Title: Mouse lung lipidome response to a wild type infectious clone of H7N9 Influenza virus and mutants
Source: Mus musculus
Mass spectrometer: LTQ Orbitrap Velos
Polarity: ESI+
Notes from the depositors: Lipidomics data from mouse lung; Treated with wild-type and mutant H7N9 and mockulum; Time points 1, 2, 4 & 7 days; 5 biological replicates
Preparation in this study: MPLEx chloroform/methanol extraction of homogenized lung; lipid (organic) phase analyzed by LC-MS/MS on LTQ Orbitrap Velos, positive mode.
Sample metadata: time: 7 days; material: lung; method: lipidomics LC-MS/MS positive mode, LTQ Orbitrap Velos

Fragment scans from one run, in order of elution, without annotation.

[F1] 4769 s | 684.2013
100.1123	8
149.0449	44
167.0555	10
207.0315	5
221.0842	43
225.0428	47
239.0946	19
266.9985	7
281.0508	17
285.0097	40
299.0617	20
324.9863	13
341.0179	68
355.0695	29
359.0287	100
400.9848	16
418.9955	6
569.4009	7

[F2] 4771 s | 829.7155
184.0341	100
497.4529	3
629.6946	4
667.4817	5
688.7291	9
741.7156	3
744.8087	4
769.0081	5
769.6848	8
770.5861	11
771.6045	16
772.8365	5
783.7797	6
793.6672	7
810.9780	11
811.8239	67
812.7729	18

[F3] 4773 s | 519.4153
151.1284	6
194.9529	9
387.3285	6
403.2654	7
419.3103	7
420.4813	7
431.4312	10
443.3111	6
445.1648	14
459.3124	21
461.3117	31
473.4286	10
474.4172	11
483.4540	7
500.8677	20
501.4925	100
502.4073	25
503.2502	14

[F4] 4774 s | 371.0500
116.9679	15
195.0358	100
268.9495	8
310.9966	11
329.0072	11
353.0433	4
371.0541	6

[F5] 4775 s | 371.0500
111.0689	5
129.0155	26
146.9451	26
194.9965	25
241.0861	28
252.9168	5
259.1615	75
268.2422	14
295.0980	11
310.9887	16
313.1624	8
325.2602	6
328.1442	4
328.9841	100
329.9413	5
353.1953	44
354.2620	9
355.0539	54

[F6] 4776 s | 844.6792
183.9849	100
184.9678	4
659.6542	3
784.7258	6
785.8195	4
786.8051	3
826.1952	5
826.8087	34
827.7064	6

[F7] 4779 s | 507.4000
445.3716	5
447.2509	13
448.3641	10
449.6778	16
450.6709	4
461.4423	16
462.3811	100
471.3741	11
472.1621	3
489.4097	74
490.2934	11
491.1238	3

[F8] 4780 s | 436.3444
100.0676	45
322.9039	5
324.9924	4
376.2639	5
378.2616	4
391.2409	100
417.3313	3
418.3366	25
419.4011	9
436.3440	8

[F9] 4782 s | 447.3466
85.1106	18
99.0738	18
141.0624	73
148.9770	6
289.0552	100
289.6799	5
307.1198	31

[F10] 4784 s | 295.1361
123.1523	7
137.1141	6
149.0576	4
177.2220	4
180.9962	4
207.0155	4
209.1017	4
211.1709	4
221.1802	5
234.9541	13
237.0211	100
237.9308	4
249.1752	5
253.1271	10
259.1680	8
263.1611	4
277.1186	89
278.1794	8

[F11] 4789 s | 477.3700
255.1558	6
269.1362	6
317.2414	5
347.2763	5
365.4401	8
377.3039	6
389.3752	7
403.2622	18
417.3079	25
418.3727	5
419.2236	21
420.1602	7
421.2473	6
431.3955	8
433.1939	5
441.4179	12
459.3872	100
460.3063	46

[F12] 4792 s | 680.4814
487.0416	3
568.4083	4
581.4448	4
604.5470	3
606.3719	8
607.4374	4
617.5930	6
620.4841	6
621.3591	5
622.3994	10
623.5007	3
624.5074	29
627.0972	6
635.6202	5
644.8213	6
645.5782	4
662.4455	100
663.5262	31

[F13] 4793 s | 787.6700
184.0029	100
657.5282	3
727.7299	8
729.6819	5
769.6360	51
770.6917	8

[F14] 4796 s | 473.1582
100.1119	6
103.0752	9
116.9679	17
123.0414	4
167.1542	3
195.0358	100
237.0829	43
255.1197	3
267.1195	4
361.1564	11
417.2189	20

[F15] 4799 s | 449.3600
85.1023	25
86.0742	13
99.0882	22
100.0497	13
141.0800	79
142.0537	55
143.0868	20
289.1377	46
290.1527	100
291.1012	91
307.1990	9
308.1445	33
309.1360	34
389.2141	17
391.2052	9
431.3720	78
432.2990	12
433.1139	9

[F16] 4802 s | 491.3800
123.0932	7
329.2652	5
333.2017	11
347.2786	5
391.3387	5
392.2477	12
403.3190	14
417.1707	11
429.4558	5
431.2928	26
433.3518	16
435.2100	12
445.3581	6
446.4924	12
455.4829	15
473.3250	100
474.3532	23
482.8027	11

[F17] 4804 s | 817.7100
183.9649	100
184.9465	22
185.9612	6
632.6455	4
755.7551	3
757.7838	6
758.7113	4
759.6615	5
798.7964	6
799.7469	46
800.6219	8

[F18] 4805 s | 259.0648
128.0142	5
137.1387	9
147.1029	8
156.9844	5
185.1751	6
189.0970	8
191.1299	6
199.1856	33
201.0988	6
203.2550	11
217.2545	32
223.1846	12
225.1918	7
226.2346	5
227.2038	8
241.2606	100
242.2374	36
243.1592	9

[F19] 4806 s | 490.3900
227.0999	6
304.2537	6
337.2306	6
360.2191	6
391.2053	64
395.3480	6
403.3917	5
416.3149	5
427.3634	6
430.3645	27
432.3739	7
433.3699	8
439.3465	7
445.3773	28
454.6521	14
455.3987	10
472.3833	100
473.2524	43

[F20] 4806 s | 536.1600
100.1122	8
149.0448	46
167.0552	9
221.0841	12
223.0634	10
239.0948	6
281.0511	83
299.0617	100
320.9192	4
326.9653	4
341.0178	10
344.9760	12
359.0287	15
415.0366	59
417.8570	17
451.8631	4
476.8700	36
503.1072	10

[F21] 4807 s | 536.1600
281.0035	21
503.0931	35
517.5863	4
519.0764	100
519.7008	3

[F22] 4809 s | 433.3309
98.9842	100
149.0233	48
208.9529	12
210.9501	18

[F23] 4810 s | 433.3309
99.0846	18
127.0673	53
141.0562	68
148.9831	17
210.9081	5
273.8694	4
275.1120	97
289.0950	100
293.1554	30
307.1557	24
319.0328	8
320.9275	51
322.9102	38
323.8878	3
397.2299	3
414.4075	3
415.3644	17
416.2954	8

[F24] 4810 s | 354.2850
103.0873	100
175.0928	69
337.2552	26

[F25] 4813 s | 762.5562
100.1121	94
184.0731	100
185.0768	4
495.2655	8
551.3276	14
607.3899	11

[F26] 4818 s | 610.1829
100.1121	5
149.0448	16
167.0550	3
221.0839	25
239.0944	11
266.9986	5
281.0510	17
283.2630	8
285.0095	28
299.0616	18
344.9763	4
355.0695	100
400.9843	12
415.0360	9
418.9950	7

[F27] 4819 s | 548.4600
100.1121	100
101.1153	13
111.1158	4
113.0591	5
121.0984	4
123.0809	4
141.9669	3
300.3566	4
302.9976	3
305.1408	5
313.0794	3
418.8230	4

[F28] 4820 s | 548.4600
284.2616	6
305.1796	11
306.2102	14
417.4024	6
418.3002	22
431.4624	6
448.3069	17
449.3673	32
475.4352	19
488.4009	21
489.4914	10
490.3799	11
491.2351	10
503.1960	11
512.5117	11
513.3692	10
530.3837	100
531.4955	44

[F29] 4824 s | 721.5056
95.9604	5
100.1117	7
100.9534	4
112.8738	3
184.0731	100
185.0771	11
232.2484	4
232.2674	3
269.8734	4
314.9063	4
334.1430	3
367.1332	3
407.4912	3
408.1964	3
449.2965	3
481.8542	4

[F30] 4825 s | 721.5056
184.0781	35
405.2276	12
435.3004	14
531.4209	11
533.4559	15
543.5706	11
549.5076	10
575.3168	10
591.4446	12
645.4371	18
647.3628	15
661.4663	50
663.4956	14
677.0658	12
686.7404	11
702.9911	21
703.6027	100
704.5356	19

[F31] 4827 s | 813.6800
183.9717	100
628.6691	11
753.6053	6
795.6893	40
796.6715	5

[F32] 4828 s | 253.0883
59.0904	8
169.0018	7
179.0687	5
192.9183	16
194.9927	18
207.0492	6
210.9364	100
217.2122	8
235.1224	53

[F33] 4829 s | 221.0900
102.9524	5
104.9680	12
116.9681	9
118.9836	100
132.9993	6
161.0305	56
179.0411	21
221.0875	99

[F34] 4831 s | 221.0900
111.1040	4
119.0181	3
121.0988	4
123.0781	6
133.0782	6
135.1010	6
137.0451	9
161.0553	37
162.1266	6
165.2110	11
175.1807	20
176.1117	3
177.1769	7
179.1655	20
180.1042	5
193.1976	5
203.1107	100
204.0555	11

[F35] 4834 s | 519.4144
181.0767	6
291.1638	5
313.1187	5
387.3421	5
419.4103	7
443.4318	6
445.2491	6
457.3563	9
459.3254	11
461.3841	22
473.3974	7
474.3441	6
483.4787	11
501.3328	100
502.4382	19
503.2104	8
510.4604	5
519.4214	63

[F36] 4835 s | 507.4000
307.3596	4
325.2690	3
349.3549	3
407.3588	3
419.2191	7
431.3228	4
433.3723	7
445.3992	5
447.2863	23
448.4476	11
449.6613	27
461.3896	25
462.3684	97
463.4141	3
471.4665	11
472.5114	4
489.3843	100
490.3432	19

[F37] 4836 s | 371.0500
111.0476	5
128.9709	28
146.9444	23
194.9505	22
241.2112	28
259.0700	97
259.9374	6
268.2253	11
269.0751	5
295.0308	12
310.9345	19
313.1106	6
328.9623	100
335.1090	5
352.2665	10
353.1188	49
354.2529	9
355.0459	45

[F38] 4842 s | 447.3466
85.1154	19
99.0913	15
141.0830	70
149.0374	5
289.0635	100
289.7113	4
307.1871	31

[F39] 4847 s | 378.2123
99.0627	21
100.1019	20
101.1039	14
109.0513	13
113.0450	15
115.1293	15
123.0733	17
248.2214	13
290.2623	11
318.1470	39
319.1344	13
320.1494	19
336.3464	13
342.3208	19
343.2417	12
359.4396	24
360.3585	100
361.2996	47

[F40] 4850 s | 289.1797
149.0391	5
161.1265	6
179.0760	5
187.1577	5
201.2031	5
205.1059	9
213.0341	5
219.1674	5
226.2009	7
227.1354	11
228.2225	11
229.1108	42
230.0277	12
231.1949	12
247.1098	9
253.2047	6
271.1882	100
272.1863	10

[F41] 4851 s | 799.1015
100.1120	7
102.8959	4
146.9791	6
181.0833	9
184.0731	100
200.9028	4
274.0748	4
312.9213	6
313.1928	5
314.9239	14
350.9590	4
351.7686	5
429.0655	12
565.9861	5
677.7917	5

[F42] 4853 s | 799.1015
184.0732	32
429.1912	11
538.7814	11
605.0874	10
639.5260	10
657.7083	10
669.4897	13
711.7157	12
725.1960	13
738.7114	10
739.6060	99
740.5916	53
741.5288	26
755.7357	20
763.6246	13
780.7983	78
781.7281	100
782.6610	19

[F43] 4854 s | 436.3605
100.0613	47
322.9812	9
324.9145	6
376.2178	5
377.1981	3
378.3502	5
391.2289	100
392.1195	4
418.3633	24
419.1830	13
436.3574	12

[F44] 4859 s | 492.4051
447.4938	13
448.3587	100
475.3871	13

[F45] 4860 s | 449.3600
86.1212	14
99.0991	21
100.0702	11
141.0911	69
142.0618	55
143.0727	17
289.1570	31
290.1637	100
291.1312	89
307.1810	8
308.1695	26
309.1471	31
389.3164	18
391.3185	11
413.2664	12
431.3755	58
432.3900	13
449.3566	43

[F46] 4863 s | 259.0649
97.0179	8
135.1378	11
156.9743	13
163.1638	6
173.1334	7
175.1581	11
177.2150	7
185.1361	12
198.0468	9
199.0965	27
203.1780	9
213.0767	12
215.2116	11
216.1220	10
217.0103	47
231.0753	14
241.1273	100
242.2049	30

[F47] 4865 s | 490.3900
97.0651	4
100.1121	100
195.0354	5

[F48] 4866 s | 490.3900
168.9904	6
360.3317	7
390.7139	16
391.3631	70
401.2850	7
402.2194	9
403.2275	8
415.2166	7
430.3978	28
431.3463	6
432.3466	22
435.1833	6
445.2487	47
446.4012	8
449.9763	10
455.3092	27
472.3857	100
473.3722	57

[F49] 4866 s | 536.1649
100.1122	6
149.0448	73
167.0551	13
221.0841	12
223.0634	8
225.0427	9
239.0947	7
261.9063	6
281.0511	80
299.0617	100
320.9190	8
326.9657	9
341.0180	8
344.9760	36
358.8438	12
359.0279	14
415.0365	15
417.8571	31

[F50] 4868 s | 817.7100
183.9991	100
185.0467	18
186.0639	7
677.6322	3
743.6261	3
757.4510	9
758.5614	4
759.6848	7
781.5815	3
799.7352	51
800.6975	9

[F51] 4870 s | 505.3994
196.9833	6
255.1872	6
283.0854	8
295.2363	7
411.3397	8
417.1956	11
418.3864	6
422.1914	6
431.3879	7
445.2803	30
446.4221	10
447.1805	37
448.1232	8
460.3401	14
487.5457	100
488.4193	22
489.0590	9
496.9087	11

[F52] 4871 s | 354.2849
103.0478	100
175.0499	71
336.3737	7
337.1929	30

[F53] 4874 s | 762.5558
100.1121	100
184.0731	97
185.0766	4
495.2657	8
551.3273	15
607.3902	12

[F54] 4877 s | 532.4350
169.0663	5
375.3063	4
415.2460	4
433.3553	29
437.2843	4
458.3547	4
472.1058	14
473.2484	10
474.3813	9
486.5033	4
488.3943	5
489.5233	3
490.5335	4
496.5337	4
497.4313	8
513.5244	5
514.4459	57
515.3737	100

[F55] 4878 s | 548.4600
95.0853	4
97.0650	5
100.1123	100
101.1157	12
111.1171	4
113.0583	4
123.1175	4
166.1961	4
172.0078	4
305.1447	5
306.1427	6
311.0410	3
320.7371	4
378.4227	3
510.4312	3

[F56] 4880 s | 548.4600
305.2138	16
306.1921	14
418.3709	8
448.4543	11
449.4648	42
474.3925	12
475.4774	14
487.5591	8
488.4861	18
489.5100	17
490.3158	12
491.1799	15
503.4236	9
512.4342	8
513.3401	9
529.4803	9
530.5083	100
531.4199	62

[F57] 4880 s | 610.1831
100.1121	4
149.0448	19
167.0554	4
221.0841	30
239.0947	15
266.9990	6
281.0512	16
283.2631	10
285.0096	36
299.0617	20
344.9763	5
355.0696	100
400.9843	13
415.0363	10
418.9951	8

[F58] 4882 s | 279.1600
123.1097	4
148.9405	24
155.0972	3
166.9642	8
205.0305	100
209.0584	3
219.2024	6
221.1455	5
222.2035	3
223.1606	5
233.2537	6
235.2476	3
237.0393	7
243.1980	9
251.0227	4
261.1359	57
262.1585	7

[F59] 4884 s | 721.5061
100.1124	7
119.0754	4
123.0418	4
155.0472	4
184.0732	100
185.0768	14
195.0271	4
221.0900	4
238.3007	3
251.9839	4
270.8291	4
295.1017	4
307.9261	4
426.2015	4
481.9048	4
552.9887	5
561.4210	4
650.6217	5

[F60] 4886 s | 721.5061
183.9828	36
475.3791	13
479.3311	9
485.4497	12
533.4585	9
547.5015	13
573.4310	9
580.5270	11
589.5115	15
591.4812	17
623.5214	10
627.6234	10
647.5112	9
661.6021	64
663.0278	14
702.9033	13
703.7122	100
704.7837	15

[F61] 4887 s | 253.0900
95.0856	3
100.1123	7
108.9267	64
109.1014	4
116.9682	7
123.0807	3
126.9372	14
132.9630	20
150.9734	5
168.9841	100
179.0683	3
195.0360	7
195.1012	3
211.0308	17
217.1588	3
235.1659	4

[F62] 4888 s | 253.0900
123.0705	6
151.1982	6
165.1315	4
168.9832	8
179.1345	4
193.0677	16
194.9988	17
197.1639	7
207.2211	5
210.0138	5
210.9744	100
217.2169	11
235.1333	67
236.1220	4

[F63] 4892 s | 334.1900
97.0787	41
101.0673	27
109.0459	14
111.0384	21
113.0732	35
115.1530	23
123.0600	19
131.0278	14
149.0136	27
155.0556	18
166.9698	21
169.0851	31
171.0457	36
271.1348	18
274.2047	22
299.1091	14
316.2598	73
317.1260	100

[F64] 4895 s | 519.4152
181.1165	5
255.1220	8
281.0938	6
295.1673	6
333.2388	5
387.2518	7
420.3765	9
445.3312	8
457.5511	5
459.5184	19
461.4196	21
473.5382	10
483.4064	7
484.3188	11
501.4015	100
502.4614	27
503.3025	9
519.4204	77

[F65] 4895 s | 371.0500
116.9681	15
195.0358	100
268.9496	8
310.9968	10
329.0072	12
353.0434	4
371.0546	5

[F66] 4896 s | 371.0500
106.0315	4
111.0604	4
128.9591	20
147.0316	21
194.9921	20
241.0430	27
259.1555	77
268.2806	9
283.1832	4
294.9838	16
309.2995	5
310.9422	21
313.1510	5
328.9958	100
335.2710	4
353.2305	40
354.1706	9
355.0819	42

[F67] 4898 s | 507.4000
224.9567	4
271.2528	5
335.2090	4
377.3860	4
389.3050	4
393.3557	4
419.4192	8
445.4506	5
447.3290	23
449.8463	31
451.0959	4
461.3801	17
462.4019	100
465.4676	4
471.4218	11
472.5215	5
489.4058	92
490.4001	20

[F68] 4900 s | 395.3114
109.0306	9
125.1387	6
137.1161	6
151.1291	17
165.1451	6
179.1691	5
191.2157	6
193.1548	7
263.1873	6
307.2689	8
321.1297	8
335.2440	21
337.1456	14
349.3063	6
353.3004	6
359.2607	18
377.2356	100
378.2278	11

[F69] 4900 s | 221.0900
102.9526	1
104.9682	4
116.9682	2
118.9838	34
132.9994	2
160.9268	1
161.0307	30
179.0413	8
221.0880	100

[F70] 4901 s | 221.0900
119.1402	6
121.1210	5
123.1377	4
125.0858	6
135.0563	4
147.1460	4
149.1499	6
161.0743	21
163.0954	19
165.1344	7
175.1175	20
177.1546	9
178.1217	4
179.1426	17
185.0401	4
193.2377	11
203.0745	100
204.1235	7

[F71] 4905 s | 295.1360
109.1284	5
123.1097	8
137.0960	7
149.1390	7
157.0746	4
179.1699	6
207.0718	8
209.1826	4
235.1767	13
237.0742	100
238.0559	5
239.1809	4
249.2331	12
253.1834	11
259.2745	14
267.2686	5
277.1706	96
278.2198	5

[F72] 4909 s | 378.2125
97.0871	12
99.0036	22
100.1128	16
111.0414	11
123.0071	20
137.0630	11
289.1727	11
318.2924	23
319.1219	14
321.1068	16
333.1275	12
334.2589	10
336.2626	10
342.1124	17
343.2285	20
359.2669	11
360.1903	100
361.2060	66

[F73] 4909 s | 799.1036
100.1119	9
123.0424	7
146.9814	11
181.0843	8
184.0732	100
185.0753	7
195.0333	6
209.0767	5
219.0994	5
247.1416	5
314.9263	7
357.0394	5
429.0630	26
455.8886	5
529.9745	5
633.3238	6
711.4407	5
739.5609	14

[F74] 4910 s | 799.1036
184.0232	21
429.1678	10
525.5330	12
547.5245	9
657.6331	18
669.4910	9
710.8024	8
711.6807	8
737.9727	10
739.4850	89
740.1820	12
740.8197	29
755.6262	13
756.6841	8
763.4740	10
765.6777	9
780.7145	54
781.7521	100
